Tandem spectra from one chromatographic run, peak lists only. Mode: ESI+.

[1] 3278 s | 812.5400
m/z  INTENSITY
184.0595  10000
185.0802  1927
186.0585  512
207.9852  783
605.6381  877
627.6470  3047
714.6477  558
725.5753  987
753.5654  825

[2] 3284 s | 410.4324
m/z  INTENSITY
284.3345  514
340.4214  10000
341.3641  487
368.4184  767
382.4590  1356
392.3756  1842
393.4624  460

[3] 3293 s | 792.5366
m/z  INTENSITY
184.0918  1517
606.6854  648
607.6391  2615
651.6034  10000

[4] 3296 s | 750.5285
m/z  INTENSITY
184.0702  544
364.3003  8110
365.2945  10000
366.2535  4902
385.2824  1873
386.2865  3669
387.2731  3042
390.2732  1061
393.3703  477
609.5425  1809
731.6832  423
732.5757  4021

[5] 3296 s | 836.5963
m/z  INTENSITY
184.0621  4734
185.0694  1042
651.6016  10000

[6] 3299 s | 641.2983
m/z  INTENSITY
267.2446  4027
309.2919  3308
340.0570  1697
584.2422  996
585.3889  5497
622.6362  1602
624.0865  10000

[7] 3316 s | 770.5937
m/z  INTENSITY
184.0705  10000
185.0608  2625
186.0548  1016
629.5794  571
727.5482  2949

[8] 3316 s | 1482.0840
m/z  INTENSITY
124.9984  1139
184.0722  10000
185.0755  1251

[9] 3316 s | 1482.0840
m/z  INTENSITY
716.7006  5649
717.7883  4978
730.6836  1077
731.7479  869
734.7125  4583
735.6655  5513
736.7917  5073
737.7631  1428
746.7009  4399
747.7473  5522
748.7911  10000
749.7023  4678
750.7351  1906
751.8955  585
760.9427  446
762.8555  645
763.7812  861
766.6906  7080
767.7375  4844
781.7808  1349
820.8011  400
1424.3019  2239

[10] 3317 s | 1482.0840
m/z  INTENSITY
716.7154  3735
730.7762  750
734.7701  4910
735.6666  8247
736.6777  4819
746.5937  5410
747.7140  10000
748.6820  4553
749.6675  1945
750.6975  894
760.8528  623
761.7126  1240
762.7627  1143
766.6522  4626
780.5931  643
918.7787  483
919.8748  885
929.6515  515
930.8419  657
1423.3466  1198

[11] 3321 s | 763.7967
m/z  INTENSITY
124.9990  460
184.0723  10000
185.0758  3206
186.0766  2271
382.4020  1237

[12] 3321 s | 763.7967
m/z  INTENSITY
184.0636  9492
185.0631  3784
186.0708  2734
376.2762  459
377.2814  439
382.4116  10000
578.6124  1218
745.5992  452

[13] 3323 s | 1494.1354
m/z  INTENSITY
734.5983  9146
748.6227  1290
760.6220  10000
774.6431  1412
917.6620  543
943.7109  545
1435.2244  415

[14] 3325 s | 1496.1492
m/z  INTENSITY
98.9834  512
124.9991  1344
184.0723  10000
185.0758  1456
186.0765  422

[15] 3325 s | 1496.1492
m/z  INTENSITY
734.7318  5215
735.7048  8975
736.6638  4844
748.7307  795
749.7195  1327
750.7008  703
760.7751  5317
761.7369  10000
762.6923  5405
774.6873  845
775.7209  1451
776.7269  867
918.7847  494
919.7744  421
944.7911  538
945.7833  441
1437.2148  828

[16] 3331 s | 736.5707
m/z  INTENSITY
184.0724  10000
185.0759  2479
186.0767  1028

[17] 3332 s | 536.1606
m/z  INTENSITY
147.0648  1554
149.0441  4458
167.0545  505
221.0833  1383
223.0626  935
281.0497  10000
299.0602  6387
326.9643  1210
341.0158  1553
344.9748  1431
359.0267  1079
415.0347  5024

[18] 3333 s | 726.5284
m/z  INTENSITY
361.3360  1788
362.3328  2966
363.3676  2040
364.3064  7280
365.3071  10000
366.2888  5146
585.5472  578
707.6934  439
708.6317  3530

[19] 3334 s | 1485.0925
m/z  INTENSITY
693.5156  1285
695.5292  1075
716.9303  3086
718.7220  10000
719.5894  3435
731.8147  1068
732.7650  3306
751.5697  1310
754.6803  1102
767.6832  2479
768.8268  4263
769.7116  1866
780.6580  2360
781.9451  1056
859.0082  1909
881.8883  1087
884.7390  1423
902.8801  1628
934.7714  2025
1118.2249  3145
1126.5874  1780
1426.2002  1694

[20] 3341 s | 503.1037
m/z  INTENSITY
147.0646  4126
149.0439  10000
167.0544  1124
221.0832  2308
239.0934  736
281.0494  8618
299.0599  5801
326.9640  3333
341.0156  1564
344.9744  3733
359.0261  948
415.0352  1327

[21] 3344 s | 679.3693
m/z  INTENSITY
305.3371  1609
322.0039  3679
323.3329  9224
623.4211  2390
660.8113  471
662.2289  10000

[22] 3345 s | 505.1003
m/z  INTENSITY
147.0647  4191
149.0439  10000
150.0425  1094
151.0404  3110
167.0541  1022
221.0826  2182
223.0773  1146
281.0493  4946
282.0509  2075
283.0468  6169
299.0601  2970
300.0607  1931
301.0585  4478
326.9616  1203
327.9664  1168
328.9602  2948
343.0166  2006
345.9765  1263
346.9725  3582
361.0251  1626
417.0307  4353
445.2687  2407

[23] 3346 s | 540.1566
m/z  INTENSITY
147.0647  1842
149.0440  5586
149.0614  1324
150.0430  1127
151.0407  4017
281.0498  3219
282.0504  3089
283.0467  10000
284.0472  3248
285.0439  4122
299.0597  1696
300.0598  1693
301.0573  6855
302.0573  2181
303.0548  2723
328.9612  1147
345.0119  1226
346.9705  1189
348.9703  1334
417.0316  2506
418.0314  2162
419.0303  7335

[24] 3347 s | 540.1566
m/z  INTENSITY
283.0548  756
507.1700  3242
523.1477  10000

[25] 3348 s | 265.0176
m/z  INTENSITY
248.9866  210
265.0182  10000

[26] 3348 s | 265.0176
m/z  INTENSITY
72.0897  412
99.1058  629
121.0691  1213
123.0786  518
149.0315  2283
151.0657  900
181.1313  1021
195.1131  1372
203.2108  534
205.1677  658
206.1998  567
209.2101  435
219.2119  571
222.2012  421
223.1898  938
229.2006  414
247.2702  10000

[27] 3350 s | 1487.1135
m/z  INTENSITY
308.1295  511
706.6647  417
718.5955  9048
719.7700  6362
732.7526  1388
733.6620  653
745.8456  551
760.8453  676
768.5956  10000
769.6293  9526
782.7875  1592
783.6683  1804
795.7943  460
884.6414  1260
901.8146  726
902.7687  1691
910.6857  1521
952.5325  743
1203.8217  514
1428.2136  1166
1443.6219  760

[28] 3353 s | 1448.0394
m/z  INTENSITY
361.2716  1052
362.2644  587
364.2650  2957
365.3402  776
583.5023  1216
584.5314  996
706.6650  434
707.6014  435
724.5382  10000
725.5369  8877
946.8839  1317
947.8140  2357

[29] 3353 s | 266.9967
m/z  INTENSITY
266.0183  997
266.1853  56
266.2257  53
266.2827  10000
266.3317  50
267.0152  1024
267.2101  57
267.2860  2000

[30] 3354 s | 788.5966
m/z  INTENSITY
184.1009  10000
185.0657  2532
186.0466  811
603.6167  1263

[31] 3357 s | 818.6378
m/z  INTENSITY
184.0797  8833
552.3844  911
631.6866  515
632.7275  526
633.6936  7729
677.6476  10000
759.6215  2219
760.6671  1874

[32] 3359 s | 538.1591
m/z  INTENSITY
147.0647  2571
149.0439  7402
150.0429  865
151.0406  1674
221.0828  1262
223.0641  1183
281.0494  9297
282.0497  3525
283.0468  10000
299.0597  5244
300.0601  2515
301.0572  6641
326.9631  737
328.9611  1654
341.0150  1026
343.0137  2040
346.9726  2042
361.0242  1455
415.0330  989
416.0344  1542
417.0325  8477
505.1015  721

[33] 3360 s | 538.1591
m/z  INTENSITY
281.0445  715
283.0751  1010
505.1111  3564
520.3333  742
521.1384  10000

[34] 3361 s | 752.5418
m/z  INTENSITY
361.3022  1349
362.3203  2130
363.3219  1709
364.3114  4958
365.2973  6182
366.2801  2957
368.3976  834
387.3122  1417
388.3376  2769
389.3786  2255
390.3024  5864
391.3354  10000
392.3198  5459
611.6027  2024
734.6380  5942
735.7030  400

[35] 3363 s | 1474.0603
m/z  INTENSITY
387.4009  1698
390.2281  1204
484.5754  455
583.7683  430
641.6608  974
692.6645  473
704.8036  728
706.7938  4507
714.7700  587
720.8643  2388
724.7469  1693
732.8779  475
744.8274  423
750.5748  10000
768.7440  4087
781.8479  458
835.0181  653
889.9738  1094
896.8501  581
946.9767  2108
973.0182  1733

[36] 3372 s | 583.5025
m/z  INTENSITY
171.1167  408
201.1718  767
203.2332  708
267.2724  513
269.1815  1771
271.2855  557
277.2678  743
279.2711  9541
285.1995  1288
287.2344  468
369.4174  591
471.2988  693
491.4454  1534
509.4895  787
527.3690  10000
547.4668  527
565.5280  4028

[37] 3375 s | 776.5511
m/z  INTENSITY
387.3210  3579
390.2574  10000
391.2414  559
591.5510  643
635.5635  3533
758.5713  1541

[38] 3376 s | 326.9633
m/z  INTENSITY
153.0694  84
233.0353  129
251.0452  60
311.9398  88
326.9639  10000

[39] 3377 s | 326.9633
m/z  INTENSITY
177.1483  844
251.0278  10000
267.2141  1032
281.2506  1279
283.3099  842
291.3430  1716
308.3258  2056
309.2394  3449

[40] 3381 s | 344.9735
m/z  INTENSITY
107.1150  800
111.1113  482
137.1493  1060
147.1458  675
177.1355  1224
195.0082  791
201.2316  1610
207.1037  533
217.1642  773
226.1422  564
261.2768  4144
265.2091  660
267.0386  714
285.0202  582
289.2984  4350
303.2561  910
309.3742  598
313.8632  851
316.3458  850
317.1194  1727
327.2517  10000

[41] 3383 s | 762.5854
m/z  INTENSITY
184.0858  10000
185.0741  2925
186.0700  1130
378.2940  515

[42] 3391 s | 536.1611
m/z  INTENSITY
147.0647  1616
149.0439  4387
167.0543  504
221.0831  1357
223.0623  1035
239.0936  422
281.0495  10000
299.0599  6489
326.9640  1316
341.0157  1548
344.9744  1498
359.0262  937
415.0343  4990

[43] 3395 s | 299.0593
m/z  INTENSITY
140.0502  10000

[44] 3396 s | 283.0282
m/z  INTENSITY
120.8490  5954
156.8513  6032
195.1114  6259
205.1919  7839
262.8167  5902
267.0161  10000

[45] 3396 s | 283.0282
m/z  INTENSITY
109.0756  10000
137.0277  2979
151.1449  4110
154.9104  2656
170.1647  3794
215.1714  2759
221.2539  3800
237.2945  5285
251.2846  3524
253.1575  5169
267.2238  4177

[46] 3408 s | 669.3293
m/z  INTENSITY
277.3075  997
295.2634  7998
340.0261  2849
652.2744  10000

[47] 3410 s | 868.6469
m/z  INTENSITY
91.0548  645
95.0848  1793
121.1012  636
125.8717  576
175.1539  535
179.9074  585
184.0722  10000
216.1163  640
246.0881  1312
307.2626  1288
309.2775  2900
393.8246  640
450.0569  622
459.2947  605
566.9360  682
866.8940  616

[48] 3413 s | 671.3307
m/z  INTENSITY
296.3444  1433
297.2823  2151
340.1377  881
341.0925  478
342.0579  1335
652.6834  424
654.2340  10000

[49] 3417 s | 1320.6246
m/z  INTENSITY
610.5628  1456
611.8660  1233
612.6591  3396
613.6819  1482
629.5948  2769
630.5811  1927
631.7892  2255
667.5172  825
727.9791  618
788.5161  1042
792.6578  531
793.9811  864
810.7641  10000
811.8187  1848
1116.0614  2634
1116.7830  2512
1117.9163  5884
1159.0123  1462
1268.5328  800
1272.0864  781
1285.8947  518
1302.9321  745

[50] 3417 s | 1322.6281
m/z  INTENSITY
630.4312  467
760.5340  1700
761.6361  1713
766.9097  1255
770.6426  471
810.7687  6182
811.7342  3770
812.6970  10000
813.7144  2241
953.6286  1060
956.8093  1194
1034.8746  1136
1038.9009  500
1043.8953  967
1119.8130  443
1276.8077  1610
1287.8862  1582

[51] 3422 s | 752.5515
m/z  INTENSITY
364.2794  1176
365.2637  1410
366.2808  732
388.3109  576
389.3663  488
390.2738  1165
391.2644  795
392.2899  819
611.5566  10000
734.5343  1053

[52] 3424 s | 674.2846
m/z  INTENSITY
278.3144  519
295.3516  863
298.3684  1562
311.3869  1306
327.3412  477
342.1874  651
362.2987  904
364.2785  4648
390.3593  628
392.3677  2060
485.4229  467
512.5522  800
543.5822  492
611.8101  447
615.7148  800
616.7855  855
621.3051  457
637.7673  501
639.0809  1134
655.7075  4185
656.6759  10000
657.4455  5810

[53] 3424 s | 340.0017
m/z  INTENSITY
91.0077  142
104.0158  231
105.0234  173
121.0187  215
124.0220  130
130.9907  2263
168.9872  154
196.9822  722
216.9885  155
218.9839  478
263.0106  237
276.0412  3088
340.0029  10000

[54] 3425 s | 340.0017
m/z  INTENSITY
104.1369  2237
121.1293  530
124.1006  494
131.0530  499
135.1072  556
197.0530  1046
219.0963  1465
263.1535  3770
276.1051  10000
322.3611  2503
323.3935  837

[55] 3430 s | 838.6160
m/z  INTENSITY
184.0921  10000
185.0729  2219
186.0796  775
653.6221  1735

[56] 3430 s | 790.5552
m/z  INTENSITY
120.9652  424
164.0074  1343
184.0722  10000
185.0758  3604
186.0766  3706
187.0802  773
605.5477  500
627.5307  610
649.5132  3501
747.4888  1300

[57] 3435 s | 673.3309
m/z  INTENSITY
277.2588  439
295.3387  1660
297.3085  2561
298.3462  665
341.9723  999
343.0105  726
511.5449  432
512.5328  891
637.7035  568
654.7858  2118
655.6858  5591
656.3531  10000

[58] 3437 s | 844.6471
m/z  INTENSITY
184.0722  8120
281.2457  9932
309.2769  10000
659.5927  3115

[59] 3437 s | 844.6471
m/z  INTENSITY
281.2604  1335
309.3219  1519
658.8444  448
659.6611  10000
703.6502  983
786.7026  1300

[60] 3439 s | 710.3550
m/z  INTENSITY
184.1372  971
227.1743  1246
264.0637  1116
267.3029  5276
283.2232  6545
311.2885  2291
364.2731  1265
495.5289  898
550.6619  829
597.7068  1435
608.7302  1511
635.5606  1091
652.6760  1547
653.5385  5121
654.4904  8953
657.5642  818
665.5155  1041
667.6528  2525
678.8099  971
691.6722  3295
692.6444  10000
693.6304  4616

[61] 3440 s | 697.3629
m/z  INTENSITY
284.3245  538
311.3315  544
327.7744  544
340.1568  1807
371.3676  623
429.3294  553
468.5268  538
475.4880  641
573.6171  960
595.6194  603
599.6900  2096
623.4702  597
639.7490  1331
640.8919  2054
641.5442  2300
661.8644  620
662.7448  1166
666.0733  709
667.5107  836
678.7980  3321
679.8393  10000
680.5573  7111

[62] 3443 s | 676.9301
m/z  INTENSITY
132.1367  1285
184.0723  10000
195.0304  1441
206.9292  1240
210.7522  1418
210.8258  1303
246.7822  1320
259.0421  1364
281.9915  1385
283.2608  2705
308.2936  8697
313.2720  3098
352.4190  1446
369.3461  3120
375.6956  1465
431.6751  1403
465.4701  1793
491.9594  1529
598.7552  1431
621.4105  2932
658.6230  2034

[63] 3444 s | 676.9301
m/z  INTENSITY
184.1120  1194
283.1878  1210
308.3545  619
313.3302  668
364.3129  4159
367.4058  1071
369.3636  4343
370.4359  503
392.2055  621
393.3174  828
535.6778  707
565.3751  1442
593.6235  839
619.0450  764
619.7899  772
620.6167  1546
621.4724  10000
640.7639  824
641.6827  561
658.6919  9645
659.6555  5266
660.6005  1227

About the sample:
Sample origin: Homo sapiens
Acquired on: LTQ Orbitrap Velos
Study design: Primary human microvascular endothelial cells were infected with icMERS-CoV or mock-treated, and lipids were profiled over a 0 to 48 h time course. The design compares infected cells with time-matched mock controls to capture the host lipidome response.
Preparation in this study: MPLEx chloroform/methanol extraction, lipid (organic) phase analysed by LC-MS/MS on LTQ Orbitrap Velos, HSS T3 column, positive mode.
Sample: method: lipidomics, positive mode, HSS T3 column, LTQ Orbitrap Velos; extract: MPLEx chloroform phase (lipids); treatment: mock infection; material: primary human microvascular endothelial cells; time: 24 h
Dataset: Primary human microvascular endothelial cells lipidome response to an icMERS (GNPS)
